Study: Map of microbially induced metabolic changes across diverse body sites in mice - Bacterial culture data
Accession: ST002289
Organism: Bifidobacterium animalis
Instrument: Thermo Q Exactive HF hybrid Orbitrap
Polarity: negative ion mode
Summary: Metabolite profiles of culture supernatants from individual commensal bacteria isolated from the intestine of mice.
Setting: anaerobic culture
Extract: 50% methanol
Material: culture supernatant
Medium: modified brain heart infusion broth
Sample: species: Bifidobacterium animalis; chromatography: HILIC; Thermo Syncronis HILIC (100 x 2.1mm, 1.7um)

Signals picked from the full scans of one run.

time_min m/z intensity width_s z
6.16 571.272 1.5e4 4 1
6.16 259.128 1.4e4 13 -
6.16 332.107 1.1e4 13 -
6.17 295.111 2.4e4 4 -
6.17 228.061 2.1e4 5 -
6.18 247.111 4.8e4 4 -
6.18 426.836 1.6e4 15 -
6.18 384.212 1.4e4 4 -
6.18 391.172 1.2e4 4 -
6.18 166.050 1.0e4 13 -
6.19 459.153 4.9e4 4 1
6.19 352.161 2.3e4 4 -
6.19 299.100 1.5e4 4 -
6.20 283.126 8.8e4 4 1
6.20 351.113 2.2e4 5 -
6.20 481.135 1.4e4 4 -
6.20 382.194 1.1e4 6 -
6.20 303.133 1.1e4 6 -
6.22 295.126 1.0e5 5 -
6.22 253.043 5.1e4 5 -
6.22 123.911 2.6e4 3 -
6.22 342.129 1.1e4 5 -
6.23 329.114 6.2e4 4 1
6.23 396.137 3.0e4 4 -
6.23 363.113 2.8e4 5 -
6.23 273.071 2.2e4 7 -
6.23 350.132 2.0e4 4 -
6.23 397.101 1.8e4 5 -
6.23 321.030 1.5e4 5 -
6.23 395.891 1.3e4 3 -
6.23 418.119 1.1e4 3 -
6.24 113.007 9.9e4 6 -
6.24 342.875 6.5e4 32 -
6.24 283.119 4.5e4 4 1
6.24 267.091 2.8e4 4 -
6.24 256.919 2.1e4 31 -
6.24 329.124 1.1e4 4 -
6.24 408.210 1.0e4 14 -
6.25 112.962 4.8e4 3 -
6.25 290.970 2.4e4 21 -
6.25 634.322 2.3e4 5 -
6.25 112.992 2.2e4 17 -
6.25 112.995 2.1e4 5 -
6.26 84.990 1.1e5 22 -
6.26 112.963 1.0e5 5 -
6.26 293.149 7.9e4 4 1
6.26 361.136 2.3e4 4 -
6.26 194.891 1.3e4 27 -
6.27 151.996 3.1e4 30 -
6.27 112.975 1.5e4 5 -
6.27 243.061 1.2e4 5 -
6.28 121.913 9.7e4 13 -
6.28 331.126 4.6e4 4 1
6.28 394.194 2.2e4 26 -
6.28 112.964 2.0e4 3 -
6.28 399.113 1.7e4 3 -
6.28 222.982 1.7e4 14 -
6.28 113.009 1.6e4 5 -
6.28 295.111 1.4e4 5 -
6.29 123.911 3.6e4 7 -
6.29 190.841 1.2e4 7 -
6.29 467.100 1.1e4 3 -
6.30 478.850 5.0e4 8 1
6.30 423.944 1.4e4 8 -
6.30 425.202 1.4e4 5 -
6.30 165.902 1.2e4 13 -
6.31 180.875 6.7e4 33 1
6.31 314.134 2.8e4 4 -
6.31 100.933 1.9e4 17 -
6.31 152.977 1.6e4 18 -
6.31 219.983 1.5e4 26 -
6.31 316.873 1.1e4 20 -
6.32 299.917 2.7e4 33 -
6.32 316.165 2.5e4 4 -
6.32 384.152 1.1e4 3 -
6.33 292.985 4.4e4 25 -
6.33 546.837 4.4e4 25 -
6.33 488.059 3.6e4 25 -
6.33 287.970 3.0e4 25 -
6.33 112.975 2.9e4 4 -
6.33 112.995 2.6e4 6 -
6.33 358.957 2.2e4 17 -
6.33 249.032 1.9e4 8 -
6.33 344.217 1.6e4 4 -
6.33 259.918 1.5e4 23 -
6.35 113.008 7.7e4 2 -
6.35 248.886 2.6e4 8 -
6.35 316.841 1.5e4 7 -
6.35 300.118 1.4e4 4 -
6.35 564.933 1.4e4 12 -
6.35 531.866 1.1e4 12 -
6.36 112.993 4.4e4 4 -
6.36 112.977 3.1e4 4 -
6.36 235.119 2.8e4 4 -
6.36 324.906 2.4e4 26 -
6.36 113.307 1.3e4 11 -
6.36 674.853 1.3e4 12 -
6.36 426.944 1.3e4 18 -
6.36 332.999 1.2e4 9 -
6.36 427.181 1.1e4 3 -
6.37 112.975 3.2e4 3 -
6.37 396.889 2.9e4 22 -
6.37 220.964 1.2e4 18 -
6.37 435.892 1.2e4 22 -
6.38 102.948 8.4e4 4 -
6.38 355.957 3.0e4 18 -
6.38 422.936 3.0e4 7 -
6.38 732.856 2.2e4 10 -
6.38 234.100 2.1e4 5 -
6.38 496.946 1.9e4 14 -
6.38 578.866 1.9e4 13 -
6.38 706.849 1.9e4 10 -
6.38 417.884 1.5e4 20 -
6.38 330.897 1.3e4 14 -
6.38 158.014 1.1e4 27 -
6.38 251.802 1.1e4 17 -
6.39 489.269 6.6e4 7 1
6.39 402.905 6.4e4 21 -
6.39 266.931 6.3e4 23 -
6.39 598.850 5.2e4 16 -
6.39 666.837 3.2e4 12 1
6.39 328.902 2.9e4 27 -
6.39 682.811 2.7e4 16 -
6.39 334.924 2.6e4 19 -
6.39 704.804 2.5e4 23 -
6.39 331.001 2.2e4 10 -
6.39 428.959 2.1e4 17 -
6.39 367.904 1.8e4 26 -
6.39 714.836 1.8e4 4 -
6.39 424.935 1.7e4 6 -
6.39 625.244 1.2e4 7 -
6.39 462.181 1.2e4 18 -
6.39 734.824 1.2e4 15 -
6.39 630.875 1.1e4 9 -
6.39 580.907 1.0e4 16 -
6.40 530.863 8.9e4 21 -
6.40 466.077 6.7e4 27 -
6.40 360.972 3.8e4 23 -
6.40 224.998 3.6e4 28 -
6.40 392.893 3.1e4 23 -
6.40 698.862 2.6e4 7 -
6.40 557.256 2.6e4 7 1
6.40 554.853 2.4e4 20 -
6.40 398.884 1.4e4 15 -
6.40 646.853 1.3e4 5 -
6.40 624.033 1.2e4 11 -
6.41 740.843 9.7e4 12 1
6.41 129.975 3.4e4 31 -
6.41 664.869 2.8e4 7 -
6.41 491.931 1.7e4 14 -
6.41 179.879 1.6e4 15 -
6.41 464.876 1.3e4 19 -
6.41 680.843 1.3e4 19 -
6.42 179.883 2.0e4 27 -
6.42 100.933 1.9e4 9 -
6.42 112.656 1.5e4 9 -
6.42 113.316 1.5e4 22 -
6.42 551.281 1.5e4 7 1
6.42 748.830 1.1e4 8 -
6.42 690.875 1.1e4 8 -
6.43 688.830 8.4e4 20 1
6.43 401.910 5.6e4 21 1
6.43 369.176 4.3e4 6 -
6.43 470.898 2.0e4 21 -
6.43 423.944 2.0e4 7 -
6.43 146.908 1.7e4 25 -
6.43 437.163 1.3e4 5 -
6.43 439.918 1.1e4 22 -
6.44 112.977 4.1e4 2 -
6.44 248.886 2.6e4 4 -
6.44 180.927 1.7e4 16 -
6.44 463.879 1.4e4 7 -
6.44 348.118 1.3e4 4 -
6.44 467.080 1.1e4 18 -
6.45 112.975 4.1e4 4 -
6.45 229.118 1.1e4 9 -
6.46 334.918 8.2e4 22 -
6.46 333.923 6.2e4 21 -
6.46 159.868 4.4e4 3 -
6.46 395.892 2.8e4 24 -
6.46 486.866 2.7e4 21 -
6.46 327.905 2.0e4 27 -
6.46 556.046 1.7e4 21 -
6.46 542.244 1.6e4 4 -
6.46 181.018 1.4e4 6 -
6.46 562.811 1.3e4 15 -
6.46 396.893 1.3e4 16 -
6.46 112.656 1.2e4 21 -
6.46 179.879 1.1e4 11 -
6.46 317.052 1.0e4 7 -
6.47 112.977 3.5e4 6 -
6.47 182.873 3.0e4 32 -
6.48 356.006 2.2e4 4 -
6.49 306.155 2.4e4 4 -
6.49 553.858 1.9e4 16 -
6.49 249.033 1.9e4 6 -
6.49 352.161 1.7e4 3 -
6.50 94.980 4.4e4 4 -
6.50 112.977 3.4e4 5 -
6.50 427.181 1.7e4 5 -
6.50 400.086 1.2e4 13 -
6.51 280.907 1.0e5 25 -
6.51 365.056 5.3e4 5 1
6.51 123.911 4.4e4 8 -
6.51 350.892 2.8e4 23 -
6.51 534.064 2.7e4 25 -
6.51 165.902 1.6e4 10 -
6.51 185.056 1.6e4 8 -
6.51 630.798 1.5e4 23 -
6.51 449.017 1.5e4 4 -
6.51 690.827 1.3e4 19 -
6.51 436.165 1.2e4 9 -
6.52 410.863 1.0e5 30 -
6.52 300.191 6.4e4 13 1
6.52 478.850 4.7e4 19 -
6.52 614.824 3.3e4 24 -
6.52 625.332 2.5e4 9 1
6.52 432.855 2.4e4 13 -
6.52 368.178 2.2e4 10 -
6.52 198.944 1.8e4 23 -
6.52 602.052 1.6e4 23 -
6.52 501.030 1.5e4 5 -
6.52 319.051 1.3e4 6 -
6.52 517.004 1.2e4 3 -
6.52 130.963 1.2e4 14 -
6.52 569.017 1.0e4 5 -
6.53 192.928 4.0e4 4 -
6.53 418.879 3.1e4 19 -
6.53 433.043 3.1e4 5 -
6.53 352.085 2.3e4 32 -
6.53 347.121 1.8e4 4 -
6.53 399.090 1.3e4 14 -
6.53 308.959 1.1e4 18 -
6.53 376.946 1.1e4 29 -
6.53 313.043 1.1e4 4 -
6.54 121.912 8.7e4 14 -
6.54 279.133 4.4e4 4 1
6.54 327.133 2.2e4 6 -
6.54 228.797 1.6e4 11 -
6.54 259.918 1.4e4 7 -
6.55 113.989 2.8e4 8 -
6.56 192.928 3.9e4 6 -
6.56 568.829 3.3e4 16 -
6.56 636.816 2.8e4 23 -
6.56 129.962 2.6e4 19 -
6.56 485.871 1.9e4 21 -
6.56 282.905 1.5e4 13 -
6.56 426.836 1.4e4 11 -
6.56 190.841 1.3e4 16 -
6.56 234.831 1.2e4 13 -
6.56 212.920 1.0e4 11 -
6.56 314.182 1.0e4 4 -
6.57 179.055 4.8e4 7 -
6.57 420.072 3.8e4 26 -
6.57 355.160 3.5e4 4 -
6.57 399.093 2.3e4 28 -
6.57 550.038 1.5e4 24 -
6.57 420.139 1.2e4 3 -
6.58 102.948 9.9e4 13 -
6.58 112.995 2.3e4 12 -
6.61 281.110 6.2e4 4 1
6.61 331.106 4.8e4 6 -
6.61 500.842 3.8e4 16 -
6.61 268.176 3.2e4 5 -
6.61 112.977 2.8e4 4 -
6.61 349.097 2.4e4 4 -
6.61 256.093 2.0e4 5 -
6.61 618.025 1.2e4 13 -
6.61 417.085 1.1e4 4 -
6.61 504.033 1.1e4 9 -
6.61 444.933 1.0e4 4 -
6.62 112.977 3.1e4 5 -
6.62 112.975 2.7e4 3 -
6.62 482.051 2.5e4 14 -
6.62 364.868 1.8e4 11 -
6.62 330.202 1.7e4 5 -
6.62 389.145 1.1e4 3 -
6.63 329.110 3.3e4 3 -
6.63 112.995 1.9e4 2 -
6.64 308.915 1.0e5 3 -
6.64 159.869 9.7e4 10 -
6.64 390.878 9.2e4 3 -
6.64 442.892 8.9e4 2 -
6.64 458.866 7.2e4 2 -
6.64 376.902 5.3e4 2 -
6.64 316.873 4.4e4 3 -
6.64 384.860 4.0e4 2 -
6.64 226.801 3.8e4 12 -
6.64 324.888 3.5e4 3 -
6.64 392.876 3.3e4 2 -
6.64 406.852 2.6e4 2 -
6.64 256.901 2.4e4 3 -
6.64 226.799 2.2e4 14 -
6.64 315.098 1.6e4 4 -
6.64 318.870 1.5e4 3 -
6.64 452.847 1.1e4 3 -
6.65 312.863 1.0e5 2 -
6.65 136.909 7.9e4 18 -
6.65 364.876 7.6e4 2 -
6.65 354.847 6.2e4 3 -
6.65 356.844 5.8e4 2 -
6.65 182.896 5.7e4 19 -
6.65 314.860 5.7e4 2 -
6.65 370.821 4.2e4 2 -
6.65 366.873 4.1e4 2 -
6.65 372.818 3.8e4 2 -
6.65 380.850 3.6e4 2 -
6.65 146.982 3.4e4 2 -
6.65 102.937 3.0e4 2 -
6.65 138.859 2.5e4 9 -
6.65 138.906 2.4e4 7 -
6.65 92.919 1.3e4 4 -
6.65 178.903 1.1e4 5 -
6.66 125.873 7.5e4 8 -
6.66 256.820 6.1e4 4 -
6.66 258.817 5.0e4 5 -
6.66 319.081 1.9e4 3 -
6.67 179.840 1.0e5 5 -
6.67 247.111 9.3e4 4 1
6.67 219.844 8.2e4 4 -
6.67 253.825 6.5e4 4 -
6.67 209.833 6.3e4 8 -
6.67 516.607 5.7e4 10 -
6.67 476.619 5.1e4 8 -
6.67 221.841 4.7e4 3 -
6.67 127.870 4.5e4 8 -
6.67 160.804 3.9e4 8 -
6.67 161.849 2.5e4 8 -
6.67 265.849 2.3e4 4 -
6.67 297.099 2.2e4 2 -
6.67 203.843 1.9e4 5 -
6.67 305.069 1.7e4 3 -
6.67 267.846 1.5e4 2 -
6.67 394.006 1.4e4 10 -
6.67 618.546 1.4e4 8 -
6.67 555.901 1.1e4 9 -
6.68 458.648 1.0e5 8 -
6.68 460.646 1.0e5 9 -
6.68 322.071 9.3e4 14 -
6.68 444.672 9.1e4 10 -
6.68 442.674 8.8e4 10 -
6.68 378.033 8.4e4 12 -
6.68 518.604 7.9e4 9 -
6.68 346.726 7.7e4 8 -
6.68 298.750 7.5e4 8 -
6.68 302.744 7.1e4 8 -
6.68 502.630 6.9e4 10 -
6.68 520.601 6.8e4 9 -
6.68 358.706 6.7e4 8 -
6.68 462.643 6.6e4 10 -
6.68 160.879 6.6e4 8 -
6.68 382.719 6.6e4 9 -
6.68 380.030 6.4e4 12 -
6.68 446.669 6.3e4 10 -
6.68 576.562 6.3e4 9 -
6.68 162.877 6.1e4 9 -
6.68 398.693 6.1e4 8 -
6.68 416.664 5.9e4 7 -
6.68 500.633 5.5e4 10 -
6.68 578.559 5.3e4 9 -
6.68 435.991 5.2e4 10 -
6.68 504.627 5.0e4 10 -
6.68 474.622 4.1e4 8 -
6.68 456.651 4.0e4 7 -
6.68 592.536 3.5e4 10 -
6.68 574.565 3.5e4 10 -
6.68 562.585 3.3e4 10 -
6.68 420.658 3.2e4 8 -
6.68 522.598 3.1e4 10 -
6.68 532.581 3.0e4 9 -
6.68 440.677 3.0e4 8 -
6.68 536.575 3.0e4 10 -
6.68 348.723 2.9e4 3 -
6.68 414.667 2.8e4 6 -
6.68 590.539 2.8e4 6 -
6.68 464.639 2.8e4 9 -
6.68 304.741 2.5e4 8 -
6.68 538.572 2.3e4 3 -
6.68 652.492 2.1e4 7 -
6.68 164.874 2.1e4 8 -
6.68 564.582 2.1e4 4 -
6.68 290.764 2.0e4 8 -
6.68 472.625 1.9e4 8 -
6.68 493.949 1.9e4 12 -
6.68 650.494 1.8e4 5 -
6.68 634.521 1.7e4 11 -
6.68 638.515 1.7e4 9 -
6.68 513.648 1.7e4 2 -
6.68 453.962 1.7e4 4 -
6.68 654.488 1.7e4 2 -
6.68 492.719 1.6e4 4 -
6.68 216.035 1.6e4 7 -
6.68 199.856 1.6e4 4 -
6.68 492.593 1.5e4 3 -
6.68 176.888 1.5e4 4 -
6.68 490.596 1.5e4 4 -
6.68 497.675 1.4e4 3 -
6.68 432.638 1.4e4 7 -
6.68 218.816 1.4e4 3 -
6.68 159.844 1.3e4 8 -
